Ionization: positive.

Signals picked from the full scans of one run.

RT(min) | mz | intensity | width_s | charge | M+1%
1.51 | 476.020 | 4.7e1 | 5 | - | -
1.51 | 436.155 | 4.2e1 | 8 | 1 | 17
1.51 | 702.029 | 2.0e1 | 6 | - | -
1.51 | 276.008 | 2.0e1 | 10 | - | -
1.53 | 411.021 | 6.1e1 | 6 | - | -
1.53 | 146.066 | 5.9e1 | 5 | - | -
1.55 | 141.966 | 3.5e1 | 7 | - | -
1.58 | 297.092 | 2.8e1 | 42 | - | -
1.58 | 234.025 | 2.2e1 | 11 | - | -
1.60 | 231.982 | 1.2e2 | 8 | - | -
1.62 | 130.052 | 3.3e2 | 9 | 1 | 10
1.62 | 315.022 | 8.8e1 | 5 | - | -
1.62 | 366.105 | 2.5e1 | 7 | - | -
1.63 | 301.987 | 1.1e2 | 5 | - | -
1.67 | 213.970 | 1.3e2 | 6 | - | -
1.67 | 254.997 | 1.0e2 | 6 | - | -
1.67 | 147.958 | 2.4e1 | 15 | - | -
1.70 | 141.962 | 3.4e1 | 14 | - | -
1.72 | 142.998 | 3.6e1 | 12 | - | -
1.72 | 137.968 | 2.0e1 | 4 | - | -
1.73 | 101.968 | 7.6e1 | 17 | - | -
1.73 | 186.977 | 7.4e1 | 18 | - | -
1.73 | 139.993 | 3.9e1 | 10 | - | -
1.75 | 143.963 | 2.3e2 | 42 | - | -
1.75 | 145.959 | 1.0e2 | 42 | 1 | 11
1.75 | 184.991 | 9.2e1 | 74 | - | -
1.75 | 141.000 | 8.3e1 | 20 | - | -
1.77 | 182.969 | 2.3e1 | 7 | - | -
1.79 | 202.006 | 2.4e1 | 6 | - | -
1.79 | 114.959 | 2.3e1 | 10 | - | -
1.80 | 332.140 | 3.2e2 | 5 | 1 | 26
1.80 | 158.964 | 5.3e1 | 10 | - | -
1.84 | 470.121 | 3.4e2 | 4 | - | -
1.84 | 311.035 | 1.9e2 | 5 | - | -
1.84 | 145.054 | 1.2e2 | 4 | - | -
1.84 | 525.074 | 7.3e1 | 3 | - | -
1.84 | 127.042 | 6.4e1 | 6 | - | -
1.84 | 247.064 | 6.3e1 | 4 | - | -
1.84 | 231.090 | 4.6e1 | 3 | - | -
1.84 | 408.123 | 4.2e1 | 5 | - | -
1.84 | 512.127 | 3.4e1 | 4 | - | -
1.84 | 196.068 | 2.8e1 | 18 | - | -
1.85 | 308.026 | 2.5e1 | 5 | - | -
1.85 | 257.005 | 2.2e1 | 3 | - | -
1.85 | 510.122 | 2.0e1 | 6 | - | -
1.87 | 307.084 | 4.0e2 | 5 | 2 | 31
1.87 | 613.176 | 1.6e2 | 4 | 1 | 24
1.87 | 308.092 | 9.2e1 | 4 | - | -
1.90 | 141.965 | 4.5e1 | 8 | - | -
1.90 | 117.965 | 3.7e1 | 14 | - | -
1.94 | 132.104 | 1.4e2 | 3 | - | -
1.96 | 142.996 | 3.1e1 | 20 | - | -
1.97 | 372.122 | 3.8e1 | 7 | - | -
1.99 | 509.999 | 5.3e1 | 5 | - | -
2.01 | 139.992 | 2.6e1 | 13 | - | -
2.02 | 132.105 | 2.3e2 | 4 | 1 | 9
2.02 | 522.210 | 2.5e1 | 5 | - | -
2.04 | 154.972 | 3.2e1 | 45 | - | -
2.04 | 297.092 | 2.6e1 | 6 | - | -
2.04 | 380.126 | 2.1e1 | 4 | - | -
2.06 | 140.956 | 2.9e1 | 19 | - | -
2.09 | 114.966 | 2.7e1 | 8 | - | -
2.18 | 155.028 | 2.6e1 | 5 | - | -
2.30 | 538.144 | 1.4e2 | 4 | - | -
2.30 | 139.992 | 3.3e1 | 64 | - | -
2.33 | 146.065 | 6.1e1 | 7 | - | -
2.33 | 138.983 | 3.6e1 | 15 | - | -
2.35 | 113.964 | 2.2e1 | 8 | - | -
2.35 | 147.958 | 2.0e1 | 8 | - | -
2.36 | 141.963 | 3.7e1 | 10 | - | -
2.38 | 142.999 | 3.0e1 | 10 | - | -
2.40 | 210.082 | 8.1e1 | 3 | - | -
2.43 | 125.026 | 3.1e1 | 3 | - | -
2.45 | 186.960 | 4.8e1 | 5 | - | -
2.47 | 154.971 | 3.6e1 | 23 | - | -
2.52 | 113.969 | 2.4e1 | 60 | - | -
2.52 | 223.995 | 2.3e1 | 11 | - | -
2.53 | 166.088 | 5.4e2 | 4 | - | -
2.53 | 120.083 | 3.0e2 | 4 | - | -
2.53 | 297.093 | 2.1e1 | 18 | - | -
2.57 | 186.990 | 3.2e1 | 8 | - | -
2.58 | 138.987 | 4.4e1 | 6 | - | -
2.62 | 182.969 | 3.1e1 | 11 | - | -
2.64 | 127.043 | 5.7e1 | 4 | - | -
2.65 | 133.977 | 2.7e1 | 8 | - | -
2.72 | 125.027 | 7.7e1 | 5 | - | -
2.74 | 140.999 | 5.2e1 | 24 | - | -
2.79 | 176.976 | 2.8e1 | 3 | - | -
2.89 | 114.058 | 4.8e1 | 4 | - | -
2.89 | 125.970 | 2.1e1 | 10 | - | -
2.94 | 297.090 | 2.3e1 | 17 | - | -
3.03 | 137.969 | 3.4e1 | 82 | - | -
3.03 | 125.972 | 2.6e1 | 21 | - | -
3.03 | 142.994 | 2.6e1 | 33 | - | -
3.06 | 145.957 | 7.6e1 | 5 | - | -
3.08 | 113.964 | 2.6e1 | 12 | - | -
3.09 | 477.993 | 5.3e2 | 3 | - | -
3.09 | 180.056 | 9.5e1 | 3 | - | -
3.13 | 114.058 | 8.7e1 | 6 | - | -
3.15 | 133.981 | 3.0e1 | 18 | - | -
3.18 | 154.972 | 3.7e1 | 52 | - | -
3.21 | 145.959 | 6.9e1 | 28 | - | -
3.21 | 140.957 | 4.0e1 | 91 | - | -
3.23 | 140.998 | 5.5e1 | 63 | - | -
3.23 | 139.995 | 3.0e1 | 11 | - | -
3.25 | 278.041 | 1.0e2 | 3 | - | -
3.33 | 113.969 | 3.3e1 | 20 | - | -
3.37 | 252.116 | 1.1e2 | 3 | - | -
3.37 | 202.132 | 6.3e1 | 3 | - | -
3.38 | 130.069 | 3.3e2 | 3 | - | -
3.38 | 369.120 | 1.8e2 | 3 | - | -
3.38 | 546.028 | 4.3e1 | 3 | - | -
3.47 | 186.965 | 5.3e1 | 26 | - | -
3.47 | 111.021 | 2.1e1 | 9 | - | -
3.52 | 184.988 | 5.6e1 | 4 | - | -
3.54 | 758.244 | 7.8e1 | 4 | - | -
3.60 | 182.969 | 2.3e1 | 18 | - | -
3.62 | 138.984 | 4.5e1 | 31 | - | -
3.62 | 137.969 | 3.5e1 | 36 | - | -
3.67 | 369.129 | 2.9e1 | 15 | - | -
3.69 | 111.020 | 6.3e1 | 6 | - | -
3.71 | 184.991 | 6.1e1 | 42 | - | -
3.72 | 741.244 | 2.3e3 | 4 | 1 | 38
3.72 | 595.182 | 3.6e2 | 4 | 1 | 32
3.72 | 433.124 | 3.3e2 | 3 | - | -
3.72 | 797.167 | 8.3e1 | 4 | - | -
3.79 | 493.027 | 5.2e1 | 5 | - | -
3.79 | 223.072 | 2.5e1 | 9 | - | -
3.81 | 207.065 | 1.0e3 | 4 | - | -
3.81 | 225.080 | 8.1e2 | 4 | - | -
3.81 | 415.093 | 4.1e2 | 4 | - | -
3.81 | 208.076 | 2.1e2 | 4 | - | -
3.81 | 489.066 | 2.0e2 | 4 | - | -
3.81 | 386.131 | 1.8e2 | 3 | - | -
3.81 | 176.975 | 1.3e2 | 4 | - | -
3.81 | 482.062 | 7.6e1 | 6 | - | -
3.81 | 432.194 | 7.0e1 | 4 | - | -
3.81 | 278.038 | 6.2e1 | 3 | - | -
3.81 | 175.045 | 5.6e1 | 5 | - | -
3.81 | 774.249 | 2.9e1 | 8 | - | -
3.83 | 385.120 | 2.7e1 | 5 | - | -
3.88 | 140.959 | 4.1e1 | 9 | - | -
3.91 | 160.081 | 2.5e2 | 4 | - | -
3.91 | 757.237 | 6.9e1 | 4 | - | -
3.91 | 125.968 | 2.2e1 | 46 | - | -
3.95 | 207.069 | 4.6e2 | 6 | 1 | 12
3.95 | 225.081 | 2.7e2 | 6 | - | -
3.95 | 176.976 | 7.6e1 | 4 | - | -
3.95 | 278.042 | 6.4e1 | 10 | - | -
3.95 | 236.997 | 5.8e1 | 6 | - | -
3.95 | 238.993 | 2.7e1 | 4 | - | -
3.96 | 611.175 | 2.2e3 | 4 | - | -
3.98 | 715.121 | 2.4e1 | 7 | - | -
4.00 | 741.254 | 2.0e1 | 9 | - | -
4.01 | 178.998 | 1.9e1 | 8 | - | -
4.03 | 145.959 | 6.2e1 | 77 | - | -
4.05 | 140.955 | 4.1e1 | 8 | - | -
4.06 | 757.243 | 8.8e1 | 4 | - | -
4.08 | 141.963 | 4.5e1 | 56 | - | -
4.08 | 142.995 | 2.4e1 | 11 | - | -
4.13 | 1343.397 | 1.5e2 | 4 | 1 | 46
4.13 | 207.071 | 3.5e1 | 9 | - | -
4.13 | 700.146 | 2.4e1 | 6 | - | -
4.17 | 193.055 | 9.6e1 | 3 | - | -
4.17 | 135.975 | 2.3e1 | 7 | - | -
4.18 | 139.992 | 3.8e1 | 41 | - | -
4.23 | 433.124 | 3.8e2 | 3 | - | -
4.23 | 236.190 | 3.2e2 | 4 | - | -
4.23 | 697.110 | 1.7e2 | 4 | - | -
4.23 | 699.100 | 7.2e1 | 5 | - | -
4.23 | 379.063 | 6.1e1 | 4 | - | -
4.23 | 231.060 | 2.1e1 | 8 | - | -
4.25 | 595.181 | 3.3e3 | 4 | 1 | 41
4.25 | 489.050 | 9.0e1 | 5 | - | -
4.25 | 287.062 | 4.0e1 | 4 | - | -
4.25 | 340.165 | 3.8e1 | 4 | - | -
4.25 | 145.054 | 2.4e1 | 7 | - | -
4.29 | 449.120 | 1.6e2 | 4 | - | -
4.32 | 625.194 | 5.1e2 | 4 | - | -
4.32 | 133.979 | 4.1e1 | 49 | - | -
4.34 | 741.240 | 3.9e1 | 7 | - | -
4.35 | 154.972 | 3.5e1 | 37 | - | -
4.39 | 140.996 | 5.3e1 | 15 | - | -
4.40 | 137.968 | 3.9e1 | 57 | - | -
4.40 | 113.967 | 3.6e1 | 49 | - | -
4.44 | 178.999 | 2.1e1 | 11 | - | -
4.51 | 160.079 | 5.4e2 | 4 | - | -
4.51 | 535.011 | 4.1e2 | 3 | - | -
4.51 | 537.010 | 2.3e2 | 4 | - | -
4.51 | 237.076 | 2.2e2 | 7 | - | -
4.51 | 455.052 | 7.5e1 | 3 | - | -
4.51 | 402.127 | 2.8e1 | 5 | - | -
4.51 | 505.000 | 1.9e1 | 3 | - | -
4.52 | 139.995 | 2.7e1 | 6 | - | -
4.52 | 145.054 | 2.2e1 | 5 | - | -
4.56 | 141.963 | 4.8e1 | 20 | - | -
4.56 | 182.974 | 2.0e1 | 8 | - | -
4.59 | 579.183 | 5.4e3 | 4 | 1 | 26
4.59 | 433.122 | 1.3e3 | 4 | - | -
4.59 | 678.133 | 1.0e2 | 6 | - | -
4.59 | 435.130 | 8.2e1 | 6 | - | -
4.59 | 717.165 | 8.0e1 | 4 | - | -
4.59 | 129.059 | 2.8e1 | 6 | - | -
4.61 | 154.973 | 3.4e1 | 49 | - | -
4.66 | 138.984 | 6.1e1 | 76 | - | -
4.69 | 590.282 | 3.2e1 | 5 | - | -
4.71 | 558.295 | 3.4e2 | 7 | - | -
4.71 | 560.297 | 2.7e1 | 6 | - | -
4.76 | 139.989 | 3.8e1 | 14 | - | -
4.78 | 108.965 | 1.9e1 | 54 | - | -
4.83 | 595.177 | 2.5e1 | 7 | - | -
4.86 | 737.105 | 1.0e3 | 3 | 1 | 33
4.86 | 1077.200 | 9.3e2 | 3 | - | -
4.86 | 1079.195 | 4.8e2 | 3 | 1 | 52
4.86 | 735.103 | 1.6e2 | 7 | 1 | 57
4.86 | 741.103 | 9.8e1 | 6 | - | -
4.86 | 355.024 | 9.7e1 | 6 | - | -
4.86 | 766.124 | 5.4e1 | 4 | - | -
4.86 | 373.085 | 3.7e1 | 5 | - | -
4.86 | 517.149 | 3.5e1 | 5 | - | -
4.88 | 340.087 | 4.0e2 | 4 | - | -
4.88 | 647.142 | 3.8e2 | 4 | 1 | 31
4.88 | 394.054 | 3.0e2 | 4 | - | -
4.88 | 353.027 | 2.4e2 | 5 | - | -
4.88 | 341.094 | 2.3e2 | 4 | 1 | 16
4.88 | 231.982 | 2.1e2 | 8 | - | -
4.88 | 175.043 | 1.8e2 | 4 | - | -
4.88 | 438.043 | 1.5e2 | 6 | - | -
4.88 | 396.049 | 1.4e2 | 4 | - | -
4.88 | 225.082 | 1.0e2 | 3 | - | -
4.88 | 734.098 | 8.6e1 | 5 | - | -
4.88 | 187.984 | 4.1e1 | 5 | - | -
4.88 | 169.979 | 3.0e1 | 6 | - | -
4.88 | 486.988 | 2.8e1 | 6 | - | -
4.88 | 749.114 | 2.2e1 | 7 | - | -
4.88 | 235.978 | 2.1e1 | 5 | - | -
4.93 | 207.069 | 5.3e2 | 5 | - | -
4.95 | 397.015 | 5.3e2 | 5 | 1 | 21
4.95 | 737.108 | 5.1e2 | 4 | - | -
4.95 | 358.122 | 3.2e2 | 7 | - | -
4.95 | 208.076 | 2.2e2 | 5 | - | -
4.95 | 436.029 | 1.2e2 | 4 | - | -
4.95 | 395.016 | 8.1e1 | 5 | - | -
4.95 | 325.062 | 5.2e1 | 5 | - | -
4.95 | 363.079 | 3.4e1 | 4 | - | -
4.95 | 468.977 | 3.4e1 | 5 | - | -
4.97 | 137.966 | 2.5e1 | 11 | - | -
4.98 | 1181.332 | 7.1e1 | 4 | - | -
4.98 | 139.995 | 2.8e1 | 7 | - | -
5.02 | 552.027 | 4.2e2 | 4 | - | -
5.02 | 554.025 | 2.3e2 | 4 | - | -
5.02 | 132.051 | 6.6e1 | 3 | - | -
5.02 | 114.041 | 2.3e1 | 5 | - | -
5.08 | 138.985 | 5.4e1 | 7 | - | -
5.08 | 113.968 | 3.2e1 | 12 | - | -
5.14 | 182.969 | 2.4e1 | 16 | - | -
5.14 | 135.974 | 2.3e1 | 38 | - | -
5.17 | 111.022 | 7.6e1 | 6 | - | -
5.17 | 184.992 | 5.4e1 | 47 | - | -
5.17 | 139.993 | 3.4e1 | 11 | - | -
5.19 | 100.961 | 2.3e1 | 27 | - | -
5.20 | 141.963 | 3.7e1 | 10 | - | -
5.20 | 128.956 | 2.1e1 | 17 | - | -
5.22 | 111.020 | 7.1e1 | 6 | - | -
5.22 | 112.021 | 2.8e1 | 6 | - | -
5.24 | 145.959 | 6.4e1 | 37 | - | -
5.29 | 536.034 | 3.8e1 | 4 | - | -
5.41 | 575.188 | 7.5e2 | 3 | 1 | 31
5.41 | 207.071 | 1.3e2 | 5 | - | -
5.41 | 593.197 | 6.6e1 | 3 | - | -
5.41 | 154.974 | 2.9e1 | 7 | - | -
5.42 | 139.992 | 4.4e1 | 101 | - | -
5.42 | 695.138 | 3.9e1 | 4 | - | -
5.51 | 610.225 | 3.2e1 | 10 | - | -
5.54 | 140.998 | 5.5e1 | 62 | - | -
5.56 | 125.969 | 3.4e1 | 83 | - | -
5.56 | 108.966 | 2.7e1 | 41 | - | -
5.59 | 141.964 | 4.0e1 | 18 | - | -
5.63 | 125.971 | 2.6e1 | 13 | - | -
5.68 | 575.192 | 9.8e1 | 5 | - | -
5.71 | 179.000 | 2.2e1 | 11 | - | -
5.71 | 593.207 | 2.0e1 | 5 | - | -
5.73 | 369.126 | 4.2e2 | 4 | 1 | 18
5.73 | 695.138 | 5.1e1 | 8 | - | -
5.75 | 207.075 | 8.0e1 | 11 | - | -
5.75 | 445.053 | 2.8e1 | 6 | - | -
5.76 | 141.963 | 3.9e1 | 8 | - | -
5.78 | 140.997 | 6.1e1 | 5 | - | -
5.78 | 145.960 | 5.7e1 | 32 | - | -
5.78 | 112.962 | 1.9e1 | 4 | - | -
5.80 | 143.964 | 1.4e2 | 582 | - | -
5.82 | 182.967 | 2.3e1 | 26 | - | -
5.87 | 133.979 | 4.8e1 | 94 | - | -
5.90 | 117.964 | 9.4e1 | 391 | - | -
5.92 | 140.957 | 5.2e1 | 67 | - | -
5.93 | 142.998 | 2.2e1 | 10 | - | -
5.95 | 141.965 | 3.7e1 | 11 | - | -
5.97 | 207.072 | 2.2e1 | 7 | - | -
5.97 | 297.091 | 2.0e1 | 23 | - | -
5.99 | 369.125 | 5.9e1 | 10 | 1 | 19
5.99 | 141.000 | 4.1e1 | 6 | - | -
5.99 | 154.974 | 2.5e1 | 10 | - | -
6.02 | 234.108 | 3.5e1 | 5 | - | -
6.02 | 108.965 | 2.1e1 | 35 | - | -
6.04 | 135.973 | 2.0e1 | 14 | - | -
6.05 | 125.968 | 3.1e1 | 21 | - | -
6.17 | 575.191 | 5.4e1 | 14 | - | -
6.19 | 182.966 | 2.5e1 | 5 | - | -
6.19 | 114.961 | 2.0e1 | 10 | - | -
6.31 | 140.999 | 5.3e1 | 29 | - | -
6.31 | 135.978 | 1.9e1 | 6 | - | -
6.33 | 140.955 | 4.7e1 | 29 | - | -
6.33 | 125.970 | 3.2e1 | 23 | - | -
6.34 | 141.961 | 4.1e1 | 10 | - | -
6.39 | 184.991 | 6.4e1 | 147 | 1 | 11
6.39 | 135.973 | 1.9e1 | 28 | - | -
6.44 | 186.960 | 3.3e1 | 7 | - | -
6.46 | 187.930 | 2.5e1 | 21 | - | -
6.56 | 128.956 | 2.2e1 | 35 | - | -
6.60 | 111.020 | 7.8e1 | 5 | - | -
6.60 | 141.962 | 4.8e1 | 23 | - | -
6.60 | 112.019 | 2.6e1 | 9 | - | -
6.61 | 158.966 | 8.7e1 | 421 | - | -
6.63 | 100.963 | 2.3e1 | 34 | - | -
6.65 | 138.983 | 7.8e1 | 247 | - | -
6.67 | 182.967 | 2.7e1 | 29 | - | -
6.75 | 115.968 | 2.0e2 | 540 | - | -
6.80 | 178.998 | 2.2e1 | 8 | - | -
6.82 | 145.959 | 6.8e1 | 103 | - | -
6.82 | 140.958 | 6.0e1 | 20 | - | -
6.92 | 141.966 | 4.5e1 | 6 | - | -
6.94 | 125.968 | 3.1e1 | 31 | - | -
6.95 | 187.930 | 2.2e1 | 10 | - | -
6.97 | 128.957 | 2.4e1 | 7 | - | -
7.02 | 140.996 | 6.1e1 | 26 | - | -
7.02 | 186.962 | 3.5e1 | 8 | - | -
7.04 | 186.976 | 6.6e1 | 14 | - | -
7.06 | 139.991 | 3.7e1 | 32 | - | -
7.06 | 178.996 | 2.0e1 | 16 | - | -
7.07 | 141.966 | 5.3e1 | 10 | - | -
7.07 | 125.971 | 3.8e1 | 6 | - | -
7.07 | 130.969 | 2.1e1 | 13 | - | -
7.09 | 135.974 | 2.4e1 | 20 | - | -
7.23 | 112.018 | 2.4e1 | 8 | - | -
7.23 | 297.093 | 2.0e1 | 11 | - | -
7.23 | 135.976 | 1.9e1 | 21 | - | -
7.28 | 140.956 | 4.7e1 | 21 | - | -
7.29 | 187.930 | 2.1e1 | 14 | - | -
7.43 | 137.969 | 4.9e1 | 158 | - | -
7.43 | 139.993 | 3.2e1 | 8 | - | -
7.43 | 112.960 | 2.0e1 | 12 | - | -
7.45 | 125.968 | 3.6e1 | 39 | - | -
7.48 | 141.965 | 5.1e1 | 10 | - | -
7.52 | 140.955 | 4.8e1 | 9 | - | -
7.52 | 101.969 | 4.4e1 | 138 | - | -
7.53 | 182.970 | 3.0e1 | 28 | - | -
7.57 | 185.928 | 2.2e1 | 16 | - | -
7.58 | 187.929 | 2.7e1 | 17 | - | -
7.62 | 111.022 | 9.7e1 | 11 | - | -
7.62 | 112.019 | 5.3e1 | 11 | - | -
7.67 | 140.998 | 5.0e1 | 22 | - | -
7.67 | 140.955 | 4.8e1 | 32 | - | -
7.67 | 178.996 | 2.0e1 | 22 | - | -
7.69 | 101.012 | 3.9e1 | 173 | - | -
7.70 | 186.969 | 6.0e1 | 8 | - | -
7.72 | 139.991 | 3.6e1 | 38 | - | -
7.72 | 100.960 | 2.0e1 | 21 | - | -
7.75 | 182.966 | 2.4e1 | 9 | - | -
7.75 | 130.974 | 2.3e1 | 9 | - | -
7.77 | 141.963 | 4.6e1 | 19 | - | -
7.82 | 243.893 | 2.3e1 | 18 | - | -
7.96 | 178.997 | 2.2e1 | 25 | - | -
7.98 | 186.968 | 5.3e1 | 9 | - | -
7.99 | 482.238 | 2.1e1 | 8 | - | -
8.03 | 409.005 | 2.1e1 | 16 | - | -
8.06 | 187.931 | 2.7e1 | 16 | - | -
8.09 | 111.021 | 1.2e2 | 6 | - | -
8.09 | 112.020 | 5.1e1 | 7 | - | -
8.09 | 521.131 | 2.1e1 | 7 | - | -
8.16 | 111.022 | 1.1e2 | 4 | - | -
8.21 | 140.959 | 4.5e1 | 13 | - | -
8.25 | 100.966 | 2.1e1 | 18 | - | -
8.26 | 139.993 | 4.6e1 | 15 | - | -
8.26 | 228.200 | 3.4e1 | 7 | 1 | 18
8.31 | 187.929 | 2.0e1 | 7 | - | -
8.33 | 187.933 | 1.9e1 | 13 | - | -
8.35 | 184.991 | 5.6e1 | 55 | - | -
8.35 | 182.969 | 3.0e1 | 58 | - | -
8.37 | 154.973 | 3.0e1 | 24 | - | -
8.42 | 133.979 | 4.8e1 | 73 | - | -
8.43 | 112.019 | 2.5e1 | 16 | - | -
8.47 | 141.962 | 5.7e1 | 54 | - | -
8.47 | 114.967 | 2.1e1 | 18 | - | -
8.52 | 137.969 | 4.8e1 | 85 | - | -
8.52 | 141.001 | 4.5e1 | 10 | - | -
8.52 | 135.977 | 2.3e1 | 16 | - | -
8.54 | 125.969 | 3.1e1 | 141 | - | -
8.54 | 142.995 | 2.5e1 | 20 | - | -
8.57 | 139.994 | 3.8e1 | 17 | - | -
8.59 | 187.930 | 3.0e1 | 16 | - | -
